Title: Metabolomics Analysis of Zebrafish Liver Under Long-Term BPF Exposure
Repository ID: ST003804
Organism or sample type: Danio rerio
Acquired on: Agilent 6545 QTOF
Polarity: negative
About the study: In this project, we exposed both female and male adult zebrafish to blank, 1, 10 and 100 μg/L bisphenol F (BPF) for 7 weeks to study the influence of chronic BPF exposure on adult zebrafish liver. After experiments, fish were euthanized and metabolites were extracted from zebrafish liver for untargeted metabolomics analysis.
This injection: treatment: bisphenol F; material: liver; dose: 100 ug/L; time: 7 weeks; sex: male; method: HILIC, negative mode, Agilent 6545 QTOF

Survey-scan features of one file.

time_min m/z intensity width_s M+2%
7.49 601.1 3.7e2 7 -
7.51 79.0 1.3e3 22 -
7.51 194.9 8.1e2 12 -
7.53 97.0 4.4e3 19 -
7.53 196.9 4.6e2 14 -
7.56 115.0 2.7e3 15 -
7.56 71.0 5.8e2 15 -
7.56 231.0 4.0e2 7 -
7.58 207.0 1.0e3 10 -
7.58 196.0 4.4e2 7 -
7.58 145.0 3.7e2 21 -
7.59 133.0 5.5e4 13 3
7.59 91.0 1.8e3 14 -
7.59 153.0 1.6e3 9 -
7.63 89.0 6.0e2 16 -
7.64 259.0 9.2e2 15 -
7.71 237.0 4.5e2 21 -
7.78 289.0 8.0e2 8 -
7.81 163.0 1.9e3 30 -
7.81 221.1 4.8e2 11 -
7.83 565.1 4.7e3 8 -
7.91 665.2 1.0e3 17 -
7.92 91.0 1.9e3 16 -
7.92 173.0 8.7e2 13 -
7.92 362.1 4.5e2 6 -
7.96 169.0 7.1e3 9 -
7.96 171.0 3.6e2 9 -
7.99 91.0 1.6e3 4 -
7.99 149.0 6.3e2 13 -
8.02 185.0 2.1e3 7 -
8.02 263.0 7.4e2 7 -
8.04 259.0 2.0e3 8 -
8.06 91.0 1.5e3 4 -
8.06 528.0 3.9e2 13 -
8.07 506.0 4.0e3 18 -
8.07 357.0 1.2e3 7 -
8.09 270.9 1.2e3 13 -
8.11 119.0 1.8e3 69 -
8.11 283.0 5.1e2 17 -
8.12 139.0 7.1e2 9 -
8.14 252.9 9.1e2 20 -
8.17 196.9 1.2e3 9 -
8.17 173.0 5.2e2 8 -
8.19 174.9 1.8e3 18 -
8.21 80.0 8.6e2 17 -
8.22 84.0 4.5e3 504 -
8.22 91.0 1.7e3 11 -
8.24 97.0 4.0e4 16 -
8.24 99.0 1.4e3 16 -
8.26 194.9 2.5e4 10 8
8.27 216.9 4.1e2 10 -
8.31 264.9 3.0e3 6 -
8.31 91.0 1.7e3 11 -
8.31 176.9 5.2e2 6 -
8.32 167.0 3.2e3 8 -
8.32 79.0 1.3e3 9 -
8.34 89.0 2.7e3 20 -
8.36 245.0 6.3e2 8 -
8.36 371.5 6.0e2 8 -
8.36 744.1 5.4e2 7 -
8.41 205.0 3.2e2 5 -
8.44 147.0 3.7e2 13 -
8.44 293.2 3.6e2 28 -
8.49 175.0 3.4e2 5 -
8.50 189.0 3.1e3 9 -
8.55 77.0 4.3e2 44 -
8.55 305.1 3.8e2 5 -
8.57 611.1 1.2e3 8 -
8.57 442.0 3.2e2 5 -
8.60 166.1 3.3e2 31 -
8.60 143.1 3.2e2 11 -
8.62 116.9 1.3e3 36 -
8.62 97.0 4.7e2 14 -
8.64 483.0 3.4e2 10 -
8.65 194.9 1.5e3 34 -
8.67 175.0 4.2e2 58 -
8.69 91.0 1.7e3 16 -
8.70 96.0 3.5e2 59 -
8.72 154.9 4.7e2 15 -
8.74 173.0 1.7e3 29 -
8.75 91.0 1.9e3 12 -
8.92 283.3 3.6e2 73 -
8.95 97.0 3.3e2 14 -
9.02 579.0 6.1e2 8 -
9.09 188.9 3.8e2 9 -
9.10 101.0 5.6e3 12 -
9.22 161.0 4.7e3 11 -
9.22 198.9 1.1e3 8 -
9.22 154.9 8.3e2 8 -
9.22 236.9 3.5e2 4 -
9.23 117.0 1.5e4 11 -
9.23 73.0 4.8e3 11 -
9.23 220.9 7.3e2 11 -
9.23 162.9 3.3e2 8 -
9.23 75.0 3.3e2 9 -
9.27 182.9 1.8e3 12 -
9.27 138.9 1.8e3 14 -
9.30 91.0 1.6e3 15 -
9.30 204.9 6.8e2 14 -
9.30 85.0 3.3e2 8 -
9.32 101.0 9.7e3 20 -
9.33 123.0 1.9e3 12 -
9.33 167.0 1.1e3 12 -
9.35 145.0 1.8e3 31 -
9.38 188.9 3.9e2 28 -
9.42 145.1 3.8e2 8 -
9.45 91.0 1.7e3 10 -
9.50 320.1 4.3e2 8 -
9.53 173.1 3.7e2 4 -
9.67 115.1 3.6e2 58 -
9.68 173.0 1.1e3 64 -
9.68 96.0 4.4e2 52 -
9.77 194.9 5.7e2 84 -
10.05 77.0 4.0e2 80 -
10.18 283.3 3.6e2 86 -
10.20 238.9 4.2e2 7 -
10.35 104.0 9.2e2 235 -
10.53 123.9 3.4e2 24 -
10.63 133.0 3.2e2 11 -
10.66 560.9 3.3e2 51 -
10.86 96.0 3.2e2 25 -
11.06 77.0 3.2e2 22 -
11.34 77.0 3.4e2 5 -
11.37 116.9 3.5e2 7 -
11.44 191.0 1.2e3 223 -
12.22 89.0 4.4e2 137 -
13.06 77.0 3.4e2 16 -
13.28 283.3 3.5e2 18 -
13.81 97.0 1.3e3 163 -
13.83 234.9 4.0e2 116 -
14.01 175.0 6.4e3 292 -
14.04 156.9 9.7e2 236 -
14.32 234.9 3.4e2 21 -
14.81 123.9 3.3e2 14 -
15.95 293.2 3.2e2 9 -
15.97 96.0 3.2e2 10 -
15.98 123.9 3.2e2 8 -
16.00 83.0 7.6e2 21 -
16.02 337.9 4.2e3 5 -
16.02 91.0 2.4e3 394 -
16.03 249.0 6.4e4 5 -
16.03 560.9 2.1e3 5 -
16.08 119.0 4.1e4 8 -
16.08 966.0 6.9e3 9 -
16.20 119.0 2.0e4 8 -
16.22 325.0 3.7e2 40 -
16.38 119.0 1.7e4 9 -
16.52 119.0 1.6e4 7 -
16.60 119.0 1.5e4 11 -
16.65 491.0 3.3e2 64 -
16.88 325.0 3.6e2 13 -
16.92 119.0 1.5e4 13 -
17.02 119.0 1.4e4 13 -
17.07 85.0 3.2e2 28 -
17.23 119.0 1.4e4 10 -
17.40 119.0 1.4e4 11 -
17.48 196.0 4.0e2 85 -
17.57 119.0 1.4e4 5 -
17.58 325.0 3.2e2 25 -
17.60 183.0 3.3e2 30 -
17.67 119.0 1.4e4 12 -
17.72 491.0 3.4e2 122 -
17.72 246.0 3.3e2 31 -
17.87 119.0 1.4e4 7 -
18.15 119.0 1.4e4 14 -
18.17 85.0 3.2e2 26 -
18.20 119.0 1.4e4 6 -
18.30 119.0 1.4e4 4 -
18.30 95.0 3.7e2 20 -
18.37 129.0 3.2e2 23 -
18.42 246.0 3.6e2 49 -
18.65 85.0 3.2e2 20 -
18.67 119.0 1.4e4 26 -
19.12 119.0 1.4e4 13 -
19.19 325.0 3.6e2 33 -
19.29 129.0 3.4e2 57 -
19.40 119.0 1.3e4 10 -
19.45 196.0 3.2e2 8 -
19.55 119.0 1.3e4 7 -
19.67 85.0 3.5e2 61 -
19.67 196.0 3.3e2 52 -
19.92 119.0 1.3e4 21 -
19.95 95.0 3.5e2 87 -
20.00 119.0 1.4e4 7 -
20.09 119.0 1.4e4 5 -
20.10 183.0 3.2e2 23 -
20.27 119.0 1.3e4 9 -
20.29 325.0 3.2e2 49 -
20.55 85.0 4.5e2 84 -
20.62 196.0 3.7e2 40 -
20.65 246.0 3.4e2 50 -
20.65 491.0 3.2e2 187 -
20.70 119.0 1.3e4 5 -
20.70 95.0 3.5e2 23 -
20.95 246.0 3.9e2 14 -
21.04 119.0 1.3e4 20 -
21.25 119.0 1.3e4 16 -
21.27 129.0 4.0e2 66 -
21.89 129.0 3.2e2 11 -
21.97 325.0 3.6e2 82 -
22.06 119.0 1.3e4 14 -
22.17 246.0 3.2e2 66 -
22.27 95.0 4.1e2 92 -
22.49 119.0 1.3e4 7 -
22.64 85.0 3.9e2 119 -
22.66 119.0 1.3e4 9 -
22.79 246.0 3.5e2 46 -
22.82 129.0 3.2e2 39 -
22.91 196.0 4.1e2 96 -
23.09 119.0 1.3e4 10 -
23.21 119.0 1.3e4 11 -
23.34 265.0 3.2e2 7 -
23.41 119.0 1.4e4 6 -
23.52 119.0 1.3e4 13 -
23.54 491.0 4.0e2 62 -
23.57 183.0 3.2e2 17 -
23.66 129.0 3.2e2 28 -
23.71 119.0 1.2e4 4 -
23.72 196.0 3.4e2 38 -
23.79 119.0 1.3e4 9 -
